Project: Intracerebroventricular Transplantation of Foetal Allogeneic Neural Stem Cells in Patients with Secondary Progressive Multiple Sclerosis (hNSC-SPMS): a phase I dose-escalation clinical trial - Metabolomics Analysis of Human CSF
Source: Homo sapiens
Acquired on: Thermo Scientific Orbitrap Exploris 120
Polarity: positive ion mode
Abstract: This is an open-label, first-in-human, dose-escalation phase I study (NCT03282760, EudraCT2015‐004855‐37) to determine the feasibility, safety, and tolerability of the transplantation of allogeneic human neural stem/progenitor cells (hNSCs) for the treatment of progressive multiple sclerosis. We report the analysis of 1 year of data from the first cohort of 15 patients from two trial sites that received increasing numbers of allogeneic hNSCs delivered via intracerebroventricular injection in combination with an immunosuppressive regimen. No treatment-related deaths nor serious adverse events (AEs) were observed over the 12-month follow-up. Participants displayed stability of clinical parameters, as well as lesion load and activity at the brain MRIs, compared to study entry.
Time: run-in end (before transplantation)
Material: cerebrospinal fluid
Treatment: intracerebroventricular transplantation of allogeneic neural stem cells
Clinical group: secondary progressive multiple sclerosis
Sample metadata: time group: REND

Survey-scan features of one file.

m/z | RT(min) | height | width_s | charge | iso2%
233.0632 | 0.70 | 1.8e5 | 2 | - | -
187.0576 | 0.70 | 5.4e5 | 1 | - | -
220.0691 | 0.70 | 4.7e5 | 2 | - | -
245.1356 | 0.70 | 3.2e5 | 1 | - | -
170.0326 | 0.70 | 2.2e5 | 1 | - | -
235.0788 | 0.70 | 1.5e5 | 1 | - | -
83.0216 | 0.70 | 1.4e5 | 1 | - | -
505.1526 | 0.70 | 1.1e5 | 2 | - | -
579.1714 | 0.70 | 1.1e5 | 2 | - | -
294.9567 | 0.70 | 7.8e4 | 2 | - | -
111.0555 | 0.71 | 5.2e5 | 1 | - | -
244.0791 | 0.71 | 4.9e5 | 2 | - | -
212.1029 | 0.71 | 4.6e5 | 1 | - | -
143.0815 | 0.71 | 3.6e5 | 1 | - | -
251.0137 | 0.71 | 2.3e5 | 1 | - | -
233.1131 | 0.71 | 2.3e5 | 1 | - | -
129.0547 | 0.71 | 1.4e5 | 2 | - | -
172.1331 | 0.71 | 1.3e5 | 2 | - | -
190.0711 | 0.71 | 1.3e5 | 1 | - | -
292.1026 | 0.71 | 1.2e5 | 2 | - | -
186.0761 | 0.71 | 9.9e4 | 2 | - | -
165.0757 | 0.71 | 5.7e4 | 1 | - | -
72.0807 | 0.71 | 8.3e5 | 1 | - | -
276.1441 | 0.71 | 7.5e5 | 1 | - | -
173.0420 | 0.71 | 7.1e5 | 1 | - | -
148.0604 | 0.71 | 7.0e5 | 1 | - | -
232.1543 | 0.71 | 6.1e5 | 1 | - | -
252.9720 | 0.71 | 5.8e5 | 1 | - | -
146.0924 | 0.71 | 5.8e5 | 1 | - | -
211.0688 | 0.71 | 5.6e5 | 1 | - | -
256.0928 | 0.71 | 4.5e5 | 1 | - | -
245.0768 | 0.71 | 4.5e5 | 1 | - | -
171.1128 | 0.71 | 4.4e5 | 1 | - | -
283.1400 | 0.71 | 4.4e5 | 1 | - | -
274.0921 | 0.71 | 4.3e5 | 1 | - | -
229.0318 | 0.71 | 3.9e5 | 1 | - | -
153.0407 | 0.71 | 3.7e5 | 1 | - | -
183.0844 | 0.71 | 3.6e5 | 1 | - | -
152.0472 | 0.71 | 3.6e5 | 1 | - | -
349.0614 | 0.71 | 3.4e5 | 1 | - | -
153.0658 | 0.71 | 3.3e5 | 1 | - | -
257.0743 | 0.71 | 3.2e5 | 1 | - | -
148.9821 | 0.71 | 3.0e5 | 1 | - | -
151.0965 | 0.71 | 2.9e5 | 1 | - | -
417.0614 | 0.71 | 2.9e5 | 1 | - | -
189.0733 | 0.71 | 2.5e5 | 1 | - | -
115.0503 | 0.71 | 2.2e5 | 1 | - | -
263.0163 | 0.71 | 2.1e5 | 2 | - | -
125.0710 | 0.71 | 2.0e5 | 1 | - | -
102.1279 | 0.71 | 2.0e5 | 1 | - | -
186.1124 | 0.71 | 1.9e5 | 1 | - | -
189.0393 | 0.71 | 1.8e5 | 1 | - | -
226.0685 | 0.71 | 1.6e5 | 1 | - | -
133.0496 | 0.71 | 1.6e5 | 2 | - | -
113.0348 | 0.71 | 1.5e5 | 1 | - | -
139.0502 | 0.71 | 1.4e5 | 1 | - | -
206.0117 | 0.71 | 1.3e5 | 1 | - | -
108.0810 | 0.71 | 1.3e5 | 1 | - | -
150.9977 | 0.71 | 1.2e5 | 2 | - | -
144.9822 | 0.71 | 1.1e5 | 1 | - | -
151.0601 | 0.71 | 9.5e4 | 1 | - | -
152.0706 | 0.71 | 9.4e4 | 1 | - | -
158.0811 | 0.71 | 8.2e4 | 4 | - | -
273.0483 | 0.71 | 7.9e4 | 2 | - | -
190.9926 | 0.71 | 6.9e4 | 1 | - | -
174.1124 | 0.71 | 6.5e4 | 2 | - | -
148.0427 | 0.71 | 3.9e5 | 1 | - | -
242.9819 | 0.71 | 3.3e5 | 1 | - | -
102.0551 | 0.71 | 2.8e5 | 5 | - | -
94.0653 | 0.71 | 2.7e5 | 1 | - | -
299.2581 | 0.71 | 2.1e5 | 67 | - | -
269.2111 | 0.71 | 1.7e5 | 68 | - | -
221.0453 | 0.71 | 1.5e5 | 2 | - | -
143.0339 | 0.71 | 1.4e5 | 3 | - | -
146.0812 | 0.71 | 1.3e5 | 4 | - | -
277.0319 | 0.71 | 1.3e5 | 2 | - | -
106.0500 | 0.71 | 1.3e5 | 3 | - | -
175.0477 | 0.71 | 1.1e5 | 1 | - | -
374.0974 | 0.71 | 7.5e4 | 5 | - | -
272.2301 | 0.71 | 6.4e4 | 7 | - | -
84.0445 | 0.72 | 5.3e5 | 68 | - | -
250.0379 | 0.72 | 4.6e5 | 1 | - | -
140.0682 | 0.72 | 4.5e5 | 2 | - | -
135.0029 | 0.72 | 3.8e5 | 2 | - | -
132.9873 | 0.72 | 3.4e5 | 1 | - | -
231.0839 | 0.72 | 1.3e5 | 2 | - | -
272.0199 | 0.72 | 1.2e5 | 1 | - | -
233.9821 | 0.72 | 9.3e4 | 2 | - | -
233.0785 | 0.72 | 6.6e4 | 2 | - | -
249.0458 | 0.72 | 1.1e5 | 2 | - | -
380.9226 | 0.72 | 8.1e4 | 2 | - | -
210.0501 | 0.72 | 6.2e4 | 2 | - | -
156.0421 | 0.72 | 5.9e4 | 1 | - | -
373.0249 | 0.72 | 5.2e4 | 1 | - | -
235.2056 | 0.72 | 5.1e4 | 5 | - | -
183.0864 | 0.72 | 4.7e4 | 2 | - | -
383.1160 | 0.73 | 4.8e5 | 2 | 1 | -
256.8207 | 0.73 | 3.4e5 | 4 | - | -
593.1581 | 0.73 | 1.7e5 | 68 | 1 | -
492.8459 | 0.73 | 1.0e5 | 2 | - | -
